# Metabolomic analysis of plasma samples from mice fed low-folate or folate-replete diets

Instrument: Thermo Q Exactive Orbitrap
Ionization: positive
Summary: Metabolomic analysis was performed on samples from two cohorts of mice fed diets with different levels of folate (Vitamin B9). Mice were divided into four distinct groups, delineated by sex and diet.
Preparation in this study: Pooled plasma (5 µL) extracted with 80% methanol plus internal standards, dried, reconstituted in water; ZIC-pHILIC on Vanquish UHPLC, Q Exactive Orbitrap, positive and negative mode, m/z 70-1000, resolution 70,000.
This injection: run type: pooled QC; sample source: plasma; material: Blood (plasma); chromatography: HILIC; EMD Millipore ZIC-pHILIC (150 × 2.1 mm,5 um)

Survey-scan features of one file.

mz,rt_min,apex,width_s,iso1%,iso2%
149.023,0.20,2.1e6,6,-,-
149.023,0.26,2.1e6,16,-,-
146.980,0.26,1.0e6,19,-,-
95.060,0.36,8.4e5,10,-,-
85.076,0.38,4.4e5,5,-,-
85.076,0.50,5.5e5,7,-,-
146.980,0.68,1.3e6,24,-,-
149.023,0.80,2.1e6,30,-,-
95.060,0.88,9.3e5,39,-,-
146.980,1.01,1.3e6,23,-,-
112.087,1.07,6.5e5,41,-,-
149.023,1.09,2.1e6,12,-,-
146.980,1.19,1.3e6,7,-,-
95.060,1.19,9.8e5,13,-,-
144.982,1.31,3.2e6,112,-,-
73.065,1.33,2.4e6,27,-,-
95.060,1.33,9.2e5,10,-,-
73.065,1.51,2.3e6,29,-,-
212.087,1.51,3.6e5,5,-,-
627.533,1.55,1.9e6,9,50,20
885.366,1.55,1.5e6,9,51,15
902.393,1.55,1.3e6,9,57,20
887.562,1.55,7.3e5,11,57,32
599.503,1.55,3.9e5,12,36,-
84.284,1.57,2.9e6,6,-,-
904.589,1.57,1.5e6,12,56,22
84.396,1.57,1.3e6,5,-,-
869.370,1.57,4.9e5,11,64,-
84.620,1.57,3.7e5,5,-,-
804.551,1.59,1.3e6,17,-,-
830.568,1.59,1.2e6,15,58,-
744.552,1.59,6.3e5,14,-,-
856.579,1.59,4.1e5,16,-,-
764.520,1.59,3.9e5,13,45,-
87.397,1.59,3.6e5,5,-,-
430.380,1.59,3.5e5,14,36,-
89.616,1.61,4.8e5,13,-,-
798.597,1.61,4.0e5,10,48,-
212.085,1.61,3.4e5,32,-,-
758.567,1.63,8.6e7,17,48,-
782.567,1.63,3.9e7,15,48,-
806.568,1.63,3.4e7,15,51,-
784.582,1.63,2.6e7,16,46,-
834.599,1.63,1.2e7,16,54,22
832.583,1.63,4.8e6,14,52,-
780.551,1.63,3.9e6,16,47,-
756.552,1.63,3.0e6,15,52,-
84.396,1.63,2.0e6,5,-,-
86.951,1.63,1.8e6,15,-,-
89.618,1.63,1.6e6,14,-,-
772.583,1.63,1.5e6,15,-,-
125.000,1.63,1.1e6,15,-,-
87.063,1.63,8.5e5,15,-,-
89.729,1.63,7.6e5,15,-,-
796.582,1.63,5.9e5,16,60,-
84.394,1.63,5.6e5,8,-,-
92.732,1.63,5.5e5,15,-,-
87.287,1.63,5.2e5,15,-,-
792.587,1.63,4.7e5,12,40,-
89.842,1.63,4.7e5,14,-,-
768.587,1.63,4.4e5,17,-,-
774.596,1.63,4.2e5,17,38,-
854.565,1.63,3.7e5,14,58,-
766.572,1.63,3.6e5,16,59,-
744.588,1.63,3.3e5,16,41,-
810.599,1.65,2.5e7,19,51,-
84.284,1.65,4.1e6,6,-,-
732.552,1.65,1.2e6,16,46,-
84.283,1.65,1.2e6,5,-,-
84.508,1.65,1.1e6,15,-,-
87.175,1.65,1.0e6,15,-,-
701.557,1.65,9.1e5,19,-,-
805.555,1.65,7.2e5,15,-,-
90.177,1.65,5.7e5,16,-,-
794.603,1.65,5.6e5,13,45,-
86.950,1.65,5.5e5,15,-,-
820.583,1.65,4.8e5,15,83,-
768.551,1.65,4.1e5,14,71,-
705.580,1.65,3.5e5,15,-,-
786.598,1.67,4.6e7,20,47,18
703.573,1.67,2.9e6,22,-,-
87.399,1.67,2.1e6,20,-,-
90.066,1.67,1.1e6,19,-,-
87.398,1.67,6.3e5,23,-,-
800.614,1.67,5.8e5,19,46,26
828.550,1.67,5.2e5,20,47,-
184.073,1.69,6.7e6,28,-,-
734.568,1.69,1.4e6,17,39,15
87.511,1.69,9.8e5,19,-,-
773.587,1.69,7.2e5,17,-,-
310.310,1.69,6.1e5,12,17,-
84.620,1.69,5.6e5,17,-,-
770.567,1.69,4.1e5,14,-,-
746.567,1.69,4.0e5,20,-,-
338.341,1.69,3.4e5,13,-,-
393.285,1.70,7.6e6,16,23,3
376.259,1.70,5.3e6,15,24,3
124.087,1.70,2.6e6,17,-,-
282.279,1.72,1.2e7,16,18,2
704.577,1.72,1.3e6,22,-,-
297.082,1.72,7.6e5,15,15,-
811.666,1.72,5.2e5,28,-,-
280.263,1.74,4.7e6,17,18,-
149.023,1.74,3.0e6,132,-,-
223.064,1.74,1.4e6,14,-,-
813.680,1.74,9.1e5,37,-,-
263.237,1.74,7.4e5,17,17,-
256.263,1.74,7.2e5,17,-,-
185.077,1.74,4.5e5,22,-,-
815.632,1.74,4.3e5,22,-,-
271.227,1.74,3.2e5,8,-,-
239.164,1.76,1.3e6,10,15,-
550.387,1.76,7.2e5,23,39,-
279.232,1.76,5.5e5,17,19,-
205.086,1.76,4.4e5,16,-,-
552.403,1.78,4.4e5,23,-,-
548.373,1.80,5.9e5,20,33,-
502.293,1.80,3.7e5,17,-,-
125.071,1.82,2.3e6,8,-,-
296.258,1.82,5.6e5,19,28,-
570.354,1.82,5.6e5,12,28,-
538.387,1.82,4.5e5,19,-,-
344.243,1.82,3.3e5,10,-,-
524.371,1.84,2.9e7,22,28,5
568.339,1.84,7.7e6,20,33,-
117.091,1.84,1.7e6,14,-,-
114.091,1.84,1.5e6,14,-,-
280.136,1.84,7.1e5,13,25,-
156.138,1.84,4.4e5,28,-,-
163.075,1.84,3.2e5,12,-,-
191.164,1.86,1.6e7,12,11,1
544.340,1.86,1.4e7,20,31,-
546.356,1.86,3.8e6,21,34,-
115.112,1.86,3.7e6,10,8,-
173.154,1.86,1.1e6,12,14,-
298.274,1.86,4.5e5,14,-,-
814.685,1.86,4.5e5,35,-,-
478.292,1.86,4.1e5,16,-,-
566.321,1.86,3.9e5,19,42,-
522.356,1.88,1.9e7,21,29,-
518.322,1.88,1.9e6,20,30,-
208.191,1.88,5.0e5,12,-,-
520.340,1.90,3.9e7,21,29,-
570.351,1.90,4.7e5,18,-,-
543.327,1.90,4.4e5,22,-,-
254.248,1.90,3.5e5,22,-,-
494.324,1.92,1.6e6,19,26,-
510.355,1.92,8.7e5,21,31,-
237.148,1.92,7.0e5,15,-,-
482.324,1.92,5.0e5,23,26,-
278.247,1.92,3.2e5,23,-,-
496.340,1.94,6.3e7,22,27,5
255.159,1.94,3.5e5,11,-,-
542.323,1.96,1.6e6,20,-,-
499.348,1.96,4.2e5,20,-,-
574.316,1.96,3.5e5,22,-,-
238.099,2.00,2.8e7,14,14,32
124.087,2.00,2.2e6,5,-,-
369.351,2.00,3.4e5,68,-,-
476.306,2.04,5.4e5,12,-,-
181.059,2.04,3.4e5,17,-,-
149.117,2.05,2.4e6,14,11,-
432.280,2.05,8.7e5,8,22,-
131.107,2.05,5.2e5,25,-,-
109.101,2.05,4.1e5,24,-,-
224.084,2.07,1.1e7,14,14,32
388.254,2.07,1.3e6,8,19,-
179.062,2.07,9.7e5,14,-,-
226.180,2.09,1.1e7,7,13,-
207.057,2.09,4.1e6,14,15,29
244.191,2.09,3.6e6,7,14,-
125.015,2.09,2.1e6,17,8,33
130.086,2.09,1.9e6,8,10,-
585.270,2.09,9.2e5,11,33,-
198.185,2.09,7.1e5,7,-,-
180.175,2.09,5.6e5,7,19,-
256.091,2.09,4.7e5,18,-,-
200.128,2.09,4.2e5,7,-,-
124.087,2.11,2.3e6,8,-,-
344.227,2.11,1.5e6,8,15,36
115.112,2.11,1.2e6,11,-,-
327.201,2.11,5.9e5,8,21,-
135.102,2.13,9.3e7,8,7,1
89.060,2.13,1.3e7,8,4,-
73.065,2.13,8.9e6,8,6,-
117.091,2.13,6.3e6,10,7,-
114.091,2.13,6.1e6,10,7,-
152.128,2.13,2.5e6,10,11,-
252.069,2.13,4.6e5,10,-,-
254.094,2.15,1.4e6,18,17,-
283.175,2.17,1.8e6,7,15,-
300.201,2.17,1.5e6,7,16,-
212.164,2.17,1.4e6,6,15,-
230.175,2.17,3.2e5,6,-,-
302.196,2.19,3.4e7,6,16,2
248.222,2.19,1.4e6,8,12,-
188.074,2.19,4.7e5,5,-,-
253.101,2.19,3.4e5,6,-,-
102.091,2.19,3.1e5,7,-,-
239.149,2.21,6.2e6,6,10,-
218.102,2.21,2.7e6,8,9,-
198.149,2.21,1.5e6,5,-,-
130.050,2.21,1.1e6,8,-,-
256.175,2.21,7.5e5,5,-,-
414.131,2.21,5.1e5,6,-,-
192.160,2.21,5.0e5,7,-,-
133.086,2.21,4.5e5,11,-,-
240.084,2.21,4.3e5,14,-,-
172.060,2.21,4.2e5,7,-,-
226.144,2.21,4.1e5,6,-,-
402.212,2.21,3.2e5,6,-,-
95.060,2.23,9.2e5,52,-,-
212.105,2.23,4.1e5,20,-,-
412.209,2.23,3.7e5,11,-,-
125.071,2.25,3.4e6,49,-,-
115.112,2.25,1.1e6,261,-,-
112.087,2.25,7.3e5,66,-,-
213.094,2.25,3.3e5,123,-,-
231.124,2.25,3.2e5,29,-,-
212.087,2.27,4.9e5,49,-,-
212.085,2.27,4.3e5,62,-,-
195.123,2.29,2.3e6,17,11,-
240.079,2.33,3.0e6,18,14,33
95.060,2.33,1.0e6,5,-,-
248.170,2.33,4.3e5,20,-,-
124.087,2.35,3.1e6,37,-,-
184.133,2.35,3.5e5,39,-,-
221.111,2.37,2.1e6,20,12,6
146.980,2.37,1.4e6,60,-,-
246.206,2.37,8.9e5,23,-,-
95.060,2.41,1.0e6,10,-,-
151.097,2.63,9.7e5,18,7,-
194.081,2.63,7.5e5,29,11,-
73.065,2.70,2.3e6,13,-,-
204.087,2.80,4.1e5,33,-,-
202.180,2.84,1.5e7,19,12,-
73.065,2.94,2.2e6,12,-,-
123.055,3.00,7.3e6,12,7,1
95.060,3.00,9.8e5,16,-,-
146.980,3.02,1.6e6,36,-,-
154.050,3.02,3.4e5,16,-,-
104.071,3.10,9.3e5,146,5,-
430.126,3.10,4.0e5,31,23,33
157.170,3.12,3.1e5,51,-,-
188.128,3.14,5.9e5,27,-,-
212.087,3.14,3.9e5,82,-,-
73.065,3.16,2.1e6,13,-,-
239.175,3.16,5.2e5,21,-,-
153.066,3.18,1.7e6,17,8,-
142.123,3.18,8.9e5,28,-,-
246.170,3.18,3.8e5,27,-,-
144.982,3.22,3.7e6,165,-,-
170.118,3.22,2.3e6,28,10,-
124.112,3.22,5.4e5,27,12,-
210.110,3.22,3.4e5,25,-,-
130.086,3.28,2.2e6,22,7,-
148.097,3.28,6.9e5,17,8,-
146.980,3.36,1.6e6,59,-,-
134.081,3.42,1.9e6,6,-,-
149.023,3.46,1.8e6,5,-,-
95.060,3.46,8.8e5,5,-,-
134.081,3.50,2.9e6,11,6,-
106.086,3.50,8.7e5,15,-,-
116.071,3.52,1.0e6,16,7,-
88.076,3.54,8.6e5,260,-,-
73.065,3.56,2.2e6,11,-,-
149.023,3.56,2.0e6,10,-,-
95.060,3.58,8.8e5,11,-,-
232.154,3.70,1.9e6,27,12,-
95.060,3.70,8.7e5,11,-,-
118.086,3.72,8.4e5,6,-,-
149.023,3.76,2.0e6,10,-,-
124.039,3.76,5.0e5,19,-,-
101.060,3.80,5.5e5,12,-,-
156.102,4.06,1.0e6,28,-,-
134.060,4.06,6.0e5,13,-,-
128.107,4.06,3.7e5,27,-,-
139.075,4.06,3.4e5,28,-,-
95.060,4.14,8.9e5,29,-,-
112.087,4.22,6.8e5,51,-,-
139.050,4.24,7.5e5,7,-,-
73.065,4.27,2.2e6,40,-,-
149.023,4.31,2.0e6,16,-,-
146.980,4.31,1.6e6,17,-,-
130.050,4.31,8.6e5,6,-,-
114.055,4.31,5.6e5,22,8,-
139.050,4.35,1.3e6,12,6,-
124.087,4.37,2.6e6,123,-,-
130.086,4.55,1.9e6,18,-,-
146.980,4.59,1.6e6,25,-,-
84.044,4.59,5.9e5,24,-,-
176.092,4.61,1.9e7,23,8,1
130.050,4.61,3.3e6,22,6,-
220.118,4.61,1.3e6,28,-,-
159.065,4.61,4.2e5,22,-,-
258.170,4.65,1.1e6,14,15,-
95.060,4.67,9.0e5,27,-,-
114.066,4.69,7.5e6,17,4,-
117.085,4.69,3.6e6,17,4,-
218.139,4.71,1.7e6,25,-,-
129.105,4.71,3.1e5,5,-,-
135.102,4.77,2.2e7,1031,-,-
73.065,4.77,2.4e6,41,-,-
101.060,4.77,5.9e5,488,-,-
162.076,4.79,7.4e5,18,9,-
226.082,4.79,4.1e5,19,13,-
88.076,4.87,9.2e5,25,-,-
124.087,4.91,2.7e6,19,-,-
149.023,4.91,2.2e6,62,-,-
146.980,4.93,1.7e6,12,-,-
158.118,4.93,1.0e6,19,9,-
95.060,4.93,9.8e5,11,-,-
146.980,4.99,1.7e6,14,-,-
121.084,4.99,1.3e6,5,5,-
166.086,5.01,1.8e7,22,9,-
120.081,5.01,1.6e7,22,8,-
176.114,5.01,8.6e6,22,-,-
129.105,5.01,8.5e6,22,-,-
175.110,5.01,6.8e5,20,-,-
118.065,5.01,4.3e5,24,-,-
149.060,5.01,3.9e5,23,-,-
111.081,5.01,3.2e5,24,-,-
128.101,5.03,6.2e5,22,-,-
103.054,5.03,3.1e5,19,-,-
112.087,5.09,6.9e5,46,-,-
83.060,5.11,5.6e5,220,-,-
168.069,5.13,6.0e5,72,-,-
212.106,5.13,4.4e5,39,-,-
120.102,5.19,4.7e5,12,-,-
142.086,5.21,4.7e5,31,-,-
95.060,5.23,1.1e6,13,-,-
212.105,5.25,3.6e5,124,-,-
124.087,5.31,2.9e6,37,-,-
95.060,5.33,1.0e6,10,-,-
112.051,5.39,9.3e5,18,5,16
137.046,5.39,6.7e5,16,-,-
212.106,5.41,3.7e5,8,-,-
132.102,5.43,1.4e6,5,-,-
139.119,5.47,5.5e5,5,-,-
112.087,5.53,7.4e5,30,-,-
86.096,5.57,3.2e6,8,-,-
95.060,5.59,1.2e6,18,-,-
102.066,5.59,3.6e5,17,-,-
144.102,5.63,2.5e6,19,7,-
112.087,5.67,8.0e5,8,-,-
86.096,5.71,6.4e6,18,-,-
133.105,5.71,9.8e5,19,7,-
73.065,5.75,2.1e6,8,-,-
149.023,5.75,1.9e6,18,-,-
132.102,5.77,1.4e7,20,0,-
139.119,5.77,3.1e6,17,-,-
95.060,5.77,1.3e6,20,-,-
248.170,5.77,3.4e5,221,-,-
76.076,5.87,2.5e6,11,4,-
73.065,5.89,2.2e6,7,-,-
88.076,5.91,8.5e5,11,-,-
124.087,5.95,2.7e6,10,-,-
202.119,5.95,3.1e5,19,-,-
204.123,5.97,3.0e7,19,10,1
162.076,5.97,3.0e6,17,7,-
145.050,5.97,3.3e5,18,-,-
104.071,5.99,1.0e6,21,-,-
130.050,5.99,6.3e5,17,-,-
73.065,6.03,2.2e6,19,-,-
116.071,6.03,3.2e5,22,-,-
124.087,6.07,2.6e6,6,-,-
92.110,6.07,2.0e6,6,-,-
132.102,6.09,1.2e7,12,-,-
139.119,6.11,4.0e6,17,-,-
95.060,6.11,1.3e6,16,-,-
86.096,6.13,7.1e6,16,6,-
92.110,6.13,1.9e6,11,-,-
124.087,6.15,3.1e6,5,-,-
291.070,6.17,3.0e6,17,9,-
118.086,6.19,5.1e7,14,0,-
137.046,6.19,1.2e7,18,-,-
92.110,6.19,1.9e6,8,-,-
307.044,6.19,1.1e6,18,16,8
269.088,6.21,1.5e6,17,11,-
104.071,6.21,1.1e6,23,-,-
119.090,6.23,3.0e6,16,7,-
88.076,6.23,9.5e5,19,-,-
198.087,6.23,8.1e5,16,-,-
118.082,6.23,3.1e5,16,-,-
144.982,6.25,4.6e6,227,-,-
73.065,6.27,2.3e6,8,-,-
104.053,6.27,1.6e6,5,-,-
89.060,6.29,2.7e6,16,-,-
233.915,6.29,7.4e5,223,-,-
248.149,6.29,4.2e5,16,-,-
212.081,6.29,3.2e5,36,-,-
212.176,6.33,3.2e5,44,-,-
73.065,6.35,2.1e6,5,-,-
150.058,6.37,1.4e7,16,6,5
133.032,6.37,6.9e6,16,5,5
156.072,6.37,6.4e6,16,-,-
138.049,6.37,3.2e6,17,-,-
124.087,6.37,2.5e6,4,-,-
104.053,6.37,2.0e6,12,5,6
95.060,6.37,1.4e6,12,8,-
